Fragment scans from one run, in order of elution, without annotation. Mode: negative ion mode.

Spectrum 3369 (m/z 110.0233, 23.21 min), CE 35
59.214 (81), 79.480 (89), 87.602 (82), 91.243 (100), 96.867 (90), 104.241 (88)

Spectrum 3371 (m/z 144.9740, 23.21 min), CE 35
56.994 (100), 60.992 (16), 83.049 (6), 100.984 (14), 101.059 (10), 110.906 (5)

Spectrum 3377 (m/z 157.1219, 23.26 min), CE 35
51.012 (2), 64.022 (2), 66.956 (2), 90.970 (9), 95.048 (3), 113.059 (11), 157.122 (100)

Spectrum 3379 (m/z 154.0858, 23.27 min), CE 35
50.681 (8), 60.419 (7), 77.734 (8), 82.559 (7), 84.378 (8), 91.243 (11), 106.044 (9), 129.540 (10), 146.000 (9), 151.298 (10), 154.086 (100)

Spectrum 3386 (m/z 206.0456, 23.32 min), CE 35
56.994 (3), 79.956 (7), 162.958 (3), 166.053 (100), 188.938 (6)

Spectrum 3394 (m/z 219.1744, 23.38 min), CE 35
219.085 (1), 219.115 (1), 219.174 (100), 219.210 (1), 219.252 (1)

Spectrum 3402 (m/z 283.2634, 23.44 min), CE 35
166.053 (1), 283.263 (100)

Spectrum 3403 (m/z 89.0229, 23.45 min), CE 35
67.908 (5), 73.010 (7), 89.023 (100)

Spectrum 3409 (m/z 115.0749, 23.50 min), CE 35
59.013 (6), 68.994 (14), 71.012 (100), 71.049 (19), 106.000 (4), 115.075 (64)

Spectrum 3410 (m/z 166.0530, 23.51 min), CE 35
60.992 (1), 68.994 (6), 79.956 (33), 80.964 (3), 122.966 (3), 140.976 (1), 166.053 (100)

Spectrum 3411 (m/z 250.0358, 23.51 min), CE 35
79.956 (2), 166.053 (100)

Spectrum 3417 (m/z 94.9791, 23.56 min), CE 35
76.969 (100), 94.979 (77)

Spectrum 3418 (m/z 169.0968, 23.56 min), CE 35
63.056 (2), 68.013 (2), 71.012 (6), 78.088 (3), 125.096 (6), 142.122 (4), 169.097 (100)

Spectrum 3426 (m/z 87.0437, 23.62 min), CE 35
50.202 (3), 57.927 (4), 75.988 (3), 82.607 (3), 87.044 (100)

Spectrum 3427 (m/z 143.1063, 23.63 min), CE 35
67.931 (5), 78.999 (21), 99.044 (12), 143.106 (100)

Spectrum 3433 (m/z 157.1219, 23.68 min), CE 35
65.988 (2), 90.970 (4), 113.059 (9), 113.096 (2), 140.157 (2), 157.122 (100)

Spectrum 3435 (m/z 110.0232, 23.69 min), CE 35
64.631 (100)

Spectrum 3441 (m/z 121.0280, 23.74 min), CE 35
76.050 (2), 93.033 (15), 94.992 (15), 108.020 (3), 121.028 (100)

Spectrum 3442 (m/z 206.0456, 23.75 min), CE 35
79.956 (8), 166.053 (100), 188.938 (4)

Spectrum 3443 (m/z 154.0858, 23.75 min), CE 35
59.113 (7), 70.663 (6), 80.681 (6), 116.294 (7), 154.086 (100)

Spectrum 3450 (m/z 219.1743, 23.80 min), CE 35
133.064 (1), 219.174 (100)

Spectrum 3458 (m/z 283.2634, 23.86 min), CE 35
166.053 (1), 283.263 (100)

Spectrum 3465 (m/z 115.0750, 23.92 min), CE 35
68.994 (11), 71.012 (100), 71.049 (13), 97.029 (4), 115.075 (58)

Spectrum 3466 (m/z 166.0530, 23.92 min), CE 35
68.994 (7), 79.956 (36), 80.964 (3), 122.966 (2), 140.976 (1), 166.053 (100)

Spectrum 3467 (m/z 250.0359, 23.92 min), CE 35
79.956 (3), 165.996 (2), 166.053 (100)

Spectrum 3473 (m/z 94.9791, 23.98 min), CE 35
76.969 (100), 94.979 (75)

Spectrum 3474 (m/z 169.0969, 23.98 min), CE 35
63.994 (2), 66.033 (3), 71.012 (7), 81.952 (3), 102.919 (3), 125.096 (6), 134.083 (2), 169.097 (100)

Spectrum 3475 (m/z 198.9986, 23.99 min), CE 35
58.992 (18), 68.994 (24), 128.995 (100), 129.035 (2), 130.991 (2), 146.986 (10)

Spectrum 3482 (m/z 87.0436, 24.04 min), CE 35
55.458 (3), 59.397 (3), 81.512 (3), 87.044 (100)

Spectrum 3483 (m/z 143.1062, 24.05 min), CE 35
78.998 (14), 99.043 (14), 143.106 (100)

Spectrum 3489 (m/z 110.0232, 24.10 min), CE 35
78.852 (100)

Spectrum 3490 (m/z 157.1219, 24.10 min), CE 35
90.969 (2), 113.059 (12), 157.122 (100)

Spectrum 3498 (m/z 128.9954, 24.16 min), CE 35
51.008 (2), 58.992 (71), 59.012 (3), 59.904 (2), 68.994 (67), 78.045 (2), 85.028 (11), 85.064 (4), 128.995 (100)

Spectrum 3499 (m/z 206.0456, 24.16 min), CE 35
79.956 (7), 166.032 (2), 166.053 (100), 188.938 (4)

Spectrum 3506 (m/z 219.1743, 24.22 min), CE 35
219.084 (1), 219.115 (1), 219.131 (1), 219.174 (100), 219.253 (1), 219.274 (1)

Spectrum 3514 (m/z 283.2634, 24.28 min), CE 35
283.137 (2), 283.263 (100)

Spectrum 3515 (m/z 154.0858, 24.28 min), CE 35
72.777 (4), 82.536 (5), 85.213 (5), 87.344 (5), 91.241 (5), 130.482 (5), 133.729 (5), 136.139 (5), 141.739 (5), 154.086 (100)

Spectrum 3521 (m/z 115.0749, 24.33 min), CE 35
59.012 (4), 68.994 (10), 71.012 (100), 71.049 (14), 115.075 (51)

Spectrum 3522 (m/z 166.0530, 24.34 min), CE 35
60.992 (1), 68.994 (6), 79.956 (34), 80.964 (3), 122.966 (2), 140.977 (1), 166.053 (100)

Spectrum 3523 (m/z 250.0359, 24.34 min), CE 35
79.956 (2), 166.053 (100)

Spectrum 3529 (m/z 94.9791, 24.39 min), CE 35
76.969 (100), 94.979 (78)

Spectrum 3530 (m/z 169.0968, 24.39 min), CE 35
71.012 (8), 81.952 (3), 118.143 (2), 125.095 (3), 126.090 (2), 142.122 (3), 169.097 (100)

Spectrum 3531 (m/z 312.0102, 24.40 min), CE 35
69.029 (2), 79.956 (7), 86.068 (2), 142.823 (2), 166.053 (100), 219.114 (3), 251.313 (2), 258.985 (3)

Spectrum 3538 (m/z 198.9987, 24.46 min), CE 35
58.992 (18), 68.994 (25), 128.956 (2), 128.995 (100), 146.986 (12)

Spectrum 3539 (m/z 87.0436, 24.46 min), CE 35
60.060 (3), 60.063 (2), 61.092 (3), 87.044 (100)

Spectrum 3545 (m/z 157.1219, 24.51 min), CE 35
90.970 (3), 113.059 (14), 123.907 (2), 157.122 (100)

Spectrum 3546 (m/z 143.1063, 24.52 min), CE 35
60.902 (4), 72.096 (3), 78.998 (9), 83.930 (4), 99.044 (16), 99.080 (4), 115.039 (5), 143.106 (100)

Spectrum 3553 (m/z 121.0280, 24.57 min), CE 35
93.033 (15), 94.992 (7), 102.054 (2), 108.020 (3), 121.028 (100)

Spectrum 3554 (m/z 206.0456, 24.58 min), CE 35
79.956 (7), 166.053 (100), 188.937 (2)

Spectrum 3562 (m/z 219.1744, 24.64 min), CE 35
219.088 (1), 219.130 (1), 219.174 (100), 219.209 (1), 219.250 (1), 219.272 (1)

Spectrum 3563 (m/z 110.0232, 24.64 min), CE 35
54.964 (92), 61.526 (100), 65.935 (95), 66.448 (93)

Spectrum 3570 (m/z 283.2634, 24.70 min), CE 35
271.042 (1), 283.263 (100)

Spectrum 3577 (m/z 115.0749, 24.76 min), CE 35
59.012 (6), 59.073 (3), 66.887 (4), 68.994 (6), 69.980 (5), 71.012 (100), 71.049 (19), 72.016 (4), 115.075 (56)

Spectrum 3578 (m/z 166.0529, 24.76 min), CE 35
68.994 (6), 79.956 (35), 80.964 (3), 122.966 (2), 140.977 (1), 166.053 (100)

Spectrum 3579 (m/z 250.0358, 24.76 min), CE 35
79.956 (2), 166.053 (100)

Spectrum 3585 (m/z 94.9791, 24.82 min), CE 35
76.969 (100), 94.979 (80)

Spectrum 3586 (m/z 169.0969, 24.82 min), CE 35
71.012 (5), 75.003 (2), 125.096 (4), 140.070 (2), 169.097 (100)

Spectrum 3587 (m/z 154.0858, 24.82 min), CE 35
80.922 (7), 94.984 (5), 101.986 (5), 120.929 (5), 127.024 (11), 154.086 (100)

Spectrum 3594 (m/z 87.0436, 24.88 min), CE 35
56.987 (3), 66.083 (3), 87.044 (100)

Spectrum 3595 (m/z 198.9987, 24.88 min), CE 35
58.992 (22), 68.994 (26), 128.995 (100), 146.986 (12), 181.134 (2)

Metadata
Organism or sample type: Mus musculus
Mass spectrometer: Thermo Q Exactive Orbitrap
Preparation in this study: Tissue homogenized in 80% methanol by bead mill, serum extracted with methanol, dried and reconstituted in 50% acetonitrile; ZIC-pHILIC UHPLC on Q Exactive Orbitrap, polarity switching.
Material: fetal heart
Genotype: Akita diabetic dam
Health: diabetic pregnancy (hyperglycemic)
Time: embryonic day 10
Treatment: 13C-glucose infusion of dam for 3 hours
Study: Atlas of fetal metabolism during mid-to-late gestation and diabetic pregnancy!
